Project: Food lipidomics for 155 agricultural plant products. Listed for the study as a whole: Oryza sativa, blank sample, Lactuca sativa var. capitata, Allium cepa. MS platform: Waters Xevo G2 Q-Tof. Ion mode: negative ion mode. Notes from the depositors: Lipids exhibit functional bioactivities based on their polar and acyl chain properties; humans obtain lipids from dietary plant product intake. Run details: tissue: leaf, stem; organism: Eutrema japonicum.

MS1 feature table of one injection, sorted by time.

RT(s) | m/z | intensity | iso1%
351 | 937.519 | 2.2e2 | -
351 | 324.715 | 1.8e2 | -
352 | 1118.749 | 2.9e2 | -
353 | 1193.715 | 7.0e2 | 80
353 | 1132.709 | 3.8e2 | -
353 | 119.028 | 2.5e2 | -
353 | 724.652 | 2.4e2 | -
354 | 197.811 | 2.5e2 | -
354 | 322.707 | 2.4e2 | -
354 | 180.841 | 6.3e2 | -
354 | 732.463 | 3.5e2 | -
354 | 938.541 | 2.7e2 | -
354 | 900.718 | 2.4e2 | -
354 | 737.465 | 1.6e2 | -
354 | 144.883 | 4.1e2 | -
354 | 733.457 | 2.0e2 | -
354 | 528.467 | 1.4e2 | -
355 | 698.481 | 7.1e2 | -
355 | 701.606 | 5.8e2 | -
355 | 758.635 | 3.2e2 | 42
355 | 531.483 | 2.9e2 | -
355 | 769.374 | 2.9e2 | -
355 | 136.054 | 5.6e2 | -
355 | 101.933 | 2.2e2 | -
355 | 811.618 | 1.7e2 | -
355 | 753.632 | 6.8e2 | -
355 | 749.640 | 3.4e2 | -
355 | 197.804 | 2.4e2 | -
356 | 855.612 | 2.8e2 | -
356 | 852.630 | 2.6e2 | -
356 | 858.644 | 3.8e2 | -
356 | 703.603 | 1.9e2 | -
356 | 694.634 | 5.3e2 | -
356 | 874.646 | 4.2e2 | -
356 | 726.614 | 3.7e2 | -
356 | 121.037 | 3.1e2 | -
356 | 742.648 | 2.4e2 | -
356 | 940.707 | 2.2e2 | -
356 | 854.624 | 5.8e2 | -
356 | 850.623 | 3.1e2 | -
